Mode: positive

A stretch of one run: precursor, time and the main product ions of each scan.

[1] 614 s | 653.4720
(653.4688, 999), (651.4376, 108), (651.1002, 94), (650.9501, 401), (650.4402, 401), (621.0099, 77), (615.4400, 68), (589.7290, 74), (365.2679, 71), (352.7492, 74), (313.2290, 91), (279.1179, 68), (266.2724, 71), (161.0124, 68)

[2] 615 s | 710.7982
(708.9996, 130), (708.9654, 92), (708.4877, 426), (708.3520, 59), (707.9801, 686), (707.4775, 999), (707.3975, 51), (496.2743, 47), (423.3083, 50), (403.2452, 75), (331.1552, 47), (262.1946, 63), (119.9579, 51), (81.0294, 69)

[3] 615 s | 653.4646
(653.4742, 999), (651.4614, 246), (651.3259, 67), (650.9464, 179), (650.4556, 217), (516.8132, 63), (464.9374, 63), (401.7763, 63), (397.3317, 72), (309.2773, 112), (302.2171, 58), (267.0859, 69), (197.0835, 63), (117.0831, 65)

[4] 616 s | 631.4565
(631.4545, 999), (629.5392, 78), (629.4724, 122), (629.3904, 101), (628.9305, 217), (626.0221, 90), (534.0386, 81), (349.1206, 75), (325.1610, 98), (276.8286, 84), (269.1820, 78), (148.0377, 87), (137.0583, 81), (134.9917, 84)

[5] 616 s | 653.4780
(653.4734, 999), (651.4749, 226), (651.4194, 103), (650.9468, 309), (650.4761, 140), (650.4426, 160), (529.2809, 109), (481.9698, 89), (420.2546, 92), (398.2117, 94), (396.3864, 89), (277.7281, 80), (154.9918, 86), (80.9485, 80)

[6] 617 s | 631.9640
(631.9578, 999), (629.9625, 112), (629.5587, 115), (629.4260, 217), (629.0847, 172), (628.9465, 319), (628.5624, 118), (457.3745, 89), (313.2060, 102), (296.2474, 89), (292.2379, 96), (167.1174, 86), (137.0567, 115), (83.0846, 86)

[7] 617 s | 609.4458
(609.4447, 999), (607.9328, 45), (607.0264, 74), (606.4258, 60), (578.4340, 36), (576.8702, 44), (558.0495, 37), (528.3932, 59), (481.2462, 41), (362.1624, 43), (306.1140, 36), (285.2563, 45), (205.0039, 36), (187.0952, 38)

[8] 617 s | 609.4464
(609.4420, 999), (607.4269, 46), (606.6470, 39), (606.4109, 53), (595.1835, 33), (551.2978, 34), (509.3574, 32), (495.2646, 32), (367.1623, 35), (343.2967, 33), (314.0688, 33), (312.1455, 32), (181.0799, 31), (102.0770, 32)

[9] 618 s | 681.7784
(681.7805, 999), (680.2195, 109), (679.9689, 140), (679.9267, 106), (679.7919, 157), (679.4470, 170), (679.3535, 106), (679.0222, 136), (678.4503, 123), (677.9889, 109), (624.4257, 119), (615.5089, 102), (498.0626, 109), (309.2846, 133)

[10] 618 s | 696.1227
(696.1212, 999), (694.5214, 266), (694.4894, 319), (693.9666, 183), (693.6331, 166), (693.4761, 586), (692.9872, 579), (692.4708, 633), (681.1600, 160), (674.6383, 171), (389.2837, 177), (374.2683, 177), (224.9849, 177), (209.0824, 154)

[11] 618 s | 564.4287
(564.4288, 999), (562.5693, 15), (562.3895, 9), (562.3626, 6), (561.5169, 8), (561.2732, 6), (524.9100, 6), (323.1653, 6), (311.3308, 6), (285.2534, 6), (281.2964, 13), (134.0416, 7), (117.9619, 7), (100.1241, 6)

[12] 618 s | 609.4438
(609.4436, 999), (607.9406, 29), (606.9095, 40), (444.1997, 31), (425.3990, 33), (404.9488, 28), (323.8812, 27), (310.7487, 28), (299.2271, 30), (270.7155, 28), (209.0756, 26), (190.9987, 26), (171.1364, 27), (169.1946, 26)

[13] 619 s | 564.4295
(564.4279, 999), (562.5678, 16), (561.5257, 13), (494.6628, 5), (281.2980, 6)

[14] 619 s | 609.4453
(609.4431, 999), (607.9448, 64), (607.3972, 31), (607.2899, 48), (606.4196, 39), (415.8145, 28), (361.2675, 31), (349.1791, 40), (285.2875, 28), (283.1504, 30), (273.1101, 35), (253.1426, 35), (251.0888, 27), (117.0912, 31)

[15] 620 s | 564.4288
(564.4281, 999), (562.5690, 20), (561.5160, 11), (282.2774, 12), (281.2967, 7)

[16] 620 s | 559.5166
(559.5214, 999), (557.6183, 21), (557.3722, 46), (556.9427, 28), (556.3076, 28), (551.6691, 40), (546.6083, 29), (413.1939, 25), (391.3459, 29), (327.1306, 22), (312.2636, 25), (296.0912, 21), (282.2784, 40), (281.2956, 48)

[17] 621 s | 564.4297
(564.4288, 999), (562.5651, 13), (562.5229, 9), (561.5309, 16), (282.2787, 6)

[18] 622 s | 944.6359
(944.6347, 999), (942.9084, 107), (942.6767, 81), (942.6180, 169), (942.3237, 95), (942.1587, 66), (940.6550, 66), (875.5768, 81), (855.9318, 68), (575.2653, 78), (520.2723, 68), (283.2773, 68), (184.8954, 157), (156.9556, 70)

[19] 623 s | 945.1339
(945.1381, 999), (942.6631, 265), (941.1130, 55), (940.5881, 53), (875.1321, 47), (861.1104, 81), (829.5361, 61), (823.5261, 69), (810.7723, 47), (792.5178, 51), (693.1678, 47), (638.8798, 57), (486.3500, 57), (312.3032, 93)

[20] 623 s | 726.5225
(725.0016, 532), (724.5019, 719), (724.0696, 289), (724.0041, 887), (723.6108, 495), (723.5062, 999), (722.9767, 318), (686.4440, 672), (685.4385, 486), (670.4459, 299), (249.0691, 280), (244.1658, 392), (236.1246, 280), (206.1392, 420)

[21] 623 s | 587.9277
(587.9362, 999), (586.0548, 241), (585.8865, 94), (585.4575, 156), (585.3741, 136), (572.8877, 79), (513.4433, 85), (341.2119, 77), (282.2871, 85), (213.1082, 82), (209.0871, 133), (186.1228, 184), (158.9881, 77), (95.0858, 91)

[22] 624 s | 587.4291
(587.4296, 999), (585.4006, 102), (585.0951, 66), (415.2184, 47), (413.2086, 47), (407.2965, 52), (312.7592, 52), (309.0501, 49), (290.0075, 49), (244.0115, 54), (227.0005, 52), (208.9244, 47), (173.0987, 50), (117.0920, 78)

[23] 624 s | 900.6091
(900.6086, 999), (898.5955, 128), (898.1043, 105), (897.6027, 110), (896.6008, 72), (860.8124, 67), (850.5874, 74), (803.2319, 81), (774.0653, 79), (769.9995, 70), (754.4632, 76), (597.3347, 65), (369.1577, 67), (357.1693, 79)

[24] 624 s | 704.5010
(704.5043, 999), (702.8005, 110), (702.6530, 156), (702.4587, 198), (701.9897, 117), (701.5054, 184), (701.4650, 142), (674.5143, 117), (540.0506, 96), (525.3386, 103), (357.1578, 209), (318.9881, 106), (312.9250, 103), (269.1480, 103)

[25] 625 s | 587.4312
(587.4327, 999), (585.4471, 75), (585.2732, 23), (585.0665, 32), (546.9620, 28), (526.3752, 24), (424.0401, 24), (389.2714, 25), (349.9594, 30), (272.1237, 23), (265.1393, 36), (178.0620, 29), (113.1366, 24), (99.0433, 25)

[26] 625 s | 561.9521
(559.5193, 999), (282.2771, 37), (117.0917, 35)

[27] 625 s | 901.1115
(901.1073, 999), (898.1068, 97), (883.0778, 58), (858.9056, 63), (823.0707, 91), (780.8561, 58), (778.5334, 82), (548.4830, 58), (543.3139, 71), (401.2139, 56), (339.1462, 58), (311.2858, 60), (283.2637, 91), (283.2150, 58)

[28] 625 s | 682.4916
(682.4950, 999), (680.0272, 188), (679.4644, 331), (678.0610, 188), (664.6550, 193), (556.0740, 166), (516.2528, 226), (473.9766, 188), (438.2588, 166), (354.1320, 166), (301.0857, 204), (265.2503, 171), (244.9858, 166), (217.1032, 177)

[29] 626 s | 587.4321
(587.4327, 999), (585.4021, 67), (585.2962, 44), (584.7299, 29), (584.3738, 30), (533.4352, 23), (504.9675, 26), (334.2134, 26), (308.2969, 34), (303.2774, 26), (293.1316, 24), (290.9240, 23), (211.1337, 22), (206.1262, 24)

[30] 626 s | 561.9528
(560.2552, 38), (559.5191, 999), (559.4048, 34), (549.7932, 36), (507.8839, 32), (505.3461, 34), (429.2941, 43), (391.0305, 54), (282.2859, 34), (281.2981, 42), (253.2875, 42), (215.1322, 32), (85.1034, 34), (81.0291, 35)

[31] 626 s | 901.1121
(901.1102, 999), (899.2927, 68), (899.1283, 109), (898.6464, 122), (897.1080, 161), (896.4289, 70), (888.5483, 66), (815.5543, 66), (796.4402, 66), (765.2686, 64), (617.3234, 64), (309.2815, 74), (284.8223, 70), (148.0914, 62)

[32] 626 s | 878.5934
(878.5927, 999), (876.6731, 66), (875.6410, 131), (875.6044, 70), (874.8682, 74), (827.5286, 68), (823.2542, 72), (817.5753, 70), (790.5131, 66), (773.5259, 66), (758.5190, 61), (345.1848, 70), (311.2889, 106), (166.0508, 61)

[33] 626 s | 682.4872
(682.4891, 999), (680.9512, 133), (680.7952, 110), (680.4566, 157), (679.4114, 127), (664.5008, 96), (609.4392, 89), (593.5401, 96), (592.1485, 123), (388.2949, 89), (345.1979, 99), (293.0638, 86), (252.1227, 99), (181.0841, 120)

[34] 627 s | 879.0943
(879.0944, 999), (877.1888, 56), (877.1428, 48), (877.0784, 65), (876.5759, 103), (875.5916, 72), (875.3405, 52), (822.5760, 52), (738.8465, 59), (587.9313, 46), (365.1690, 52), (311.2958, 87), (283.2626, 87), (217.1011, 102)

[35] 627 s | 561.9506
(560.4111, 54), (559.5198, 999), (540.3342, 44), (533.3711, 41), (511.0728, 51), (448.2971, 45), (447.2872, 72), (393.0497, 42), (341.2722, 40), (227.0654, 60), (190.9088, 40), (183.2139, 54), (176.1397, 44), (113.1323, 56)

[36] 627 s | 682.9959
(682.9933, 999), (681.4806, 112), (680.9780, 250), (680.7102, 92), (679.4797, 102), (564.4226, 142), (531.8748, 132), (513.0952, 105), (297.2511, 92), (283.3171, 96), (253.1424, 99), (179.0672, 89), (132.9882, 99), (101.0702, 122)

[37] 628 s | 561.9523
(560.4096, 59), (560.3580, 60), (559.5158, 999), (559.3626, 64), (524.6408, 83), (370.3807, 71), (369.3767, 85), (311.3344, 112), (281.2977, 64), (273.1700, 71), (193.1654, 59), (183.2099, 102), (137.0550, 80), (81.0316, 88)

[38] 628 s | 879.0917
(879.0988, 999), (877.1255, 64), (876.5671, 143), (876.1305, 57), (875.6967, 58), (875.5900, 57), (861.6118, 55), (799.1254, 55), (642.3397, 60), (412.2577, 60), (311.2974, 136), (284.2634, 94), (232.0759, 68), (217.1028, 79)

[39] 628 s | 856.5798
(856.5750, 999), (854.6137, 66), (854.1000, 45), (853.8698, 51), (853.5823, 85), (830.5455, 53), (798.8563, 43), (774.4788, 45), (714.4376, 62), (709.8395, 56), (603.4126, 42), (553.0538, 51), (526.2396, 61), (505.2850, 50)

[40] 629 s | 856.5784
(856.5786, 999), (854.7276, 43), (854.5942, 148), (854.0842, 140), (853.0577, 43), (852.0692, 74), (774.5164, 43), (773.4861, 42), (744.6839, 42), (685.1652, 46), (524.4568, 49), (417.2167, 49), (201.0509, 41), (198.1295, 52)

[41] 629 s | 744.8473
(744.8448, 999), (742.0413, 170), (741.5244, 158), (741.0154, 154), (702.4882, 114), (668.3494, 154), (483.8045, 110), (449.9928, 118), (415.0456, 134), (325.2166, 126), (293.9431, 138), (273.1836, 130), (241.1561, 126), (177.0849, 118)

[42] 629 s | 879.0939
(879.0988, 999), (876.5776, 121), (876.0794, 140), (875.6094, 140), (875.0596, 163), (819.5287, 128), (815.3907, 128), (647.3586, 121), (592.8621, 128), (349.1569, 121), (311.2968, 206), (283.2627, 175), (217.1017, 241), (81.0710, 121)

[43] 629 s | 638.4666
(638.4673, 999), (636.6062, 78), (636.4771, 87), (635.9855, 171), (635.9555, 78), (635.4283, 183), (606.5768, 78), (503.3238, 90), (407.0025, 78), (385.0259, 93), (363.1570, 99), (281.1597, 75), (263.0921, 78), (224.9698, 75)

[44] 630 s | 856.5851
(856.5878, 999), (854.5910, 104), (854.5436, 59), (854.1047, 70), (853.1123, 51), (852.2741, 51), (822.0806, 49), (819.0266, 75), (811.7956, 93), (770.5180, 49), (769.0337, 77), (768.5274, 53), (311.2828, 59), (157.0978, 56)

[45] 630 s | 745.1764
(745.1771, 999), (743.6481, 125), (743.1883, 268), (742.7666, 65), (742.4860, 123), (742.0189, 65), (685.6174, 71), (641.4089, 63), (583.5085, 63), (429.2824, 71), (418.7739, 86), (308.8263, 104), (237.1342, 74), (186.1244, 69)

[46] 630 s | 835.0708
(835.0763, 999), (833.1797, 125), (832.5881, 119), (756.5082, 89), (690.8825, 92), (592.5709, 102), (545.0687, 99), (472.9432, 89), (444.2297, 96), (437.1203, 152), (360.2493, 92), (312.2837, 99), (305.1779, 102), (162.9020, 92)

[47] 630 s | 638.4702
(638.4662, 999), (636.9484, 180), (636.8972, 106), (636.0931, 125), (634.9352, 118), (612.8809, 161), (595.2383, 118), (564.4263, 90), (458.9430, 90), (385.2294, 98), (382.1330, 129), (303.1909, 125), (283.2795, 106), (90.9764, 118)

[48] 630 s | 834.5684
(834.5681, 999), (832.1366, 57), (832.0742, 77), (831.5607, 100), (831.0515, 84), (830.4841, 59), (797.0347, 54), (779.9358, 61), (583.4210, 52), (336.3051, 54), (329.0330, 62), (283.2625, 59), (252.0680, 57), (173.0782, 59)

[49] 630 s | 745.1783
(745.1791, 999), (743.5254, 222), (742.6588, 116), (742.5240, 153), (742.1485, 129), (736.6913, 113), (679.4533, 116), (661.4441, 126), (661.3271, 106), (574.9155, 136), (513.3535, 126), (467.7999, 120), (321.1917, 106), (307.8626, 110)

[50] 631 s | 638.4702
(638.4653, 999), (636.6898, 60), (634.7452, 68), (615.0905, 60), (604.2656, 68), (392.9375, 62), (328.2734, 68), (312.2725, 68), (274.0757, 68), (143.0802, 109), (101.0695, 55), (98.0690, 73), (97.0658, 81), (81.0314, 62)

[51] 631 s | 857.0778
(857.0775, 999), (855.5613, 258), (855.3708, 121), (855.1094, 181), (854.6010, 330), (854.0591, 165), (853.5975, 173), (847.4872, 137), (819.5581, 141), (819.0776, 145), (790.9153, 125), (305.1527, 101), (195.0998, 105), (147.1164, 109)
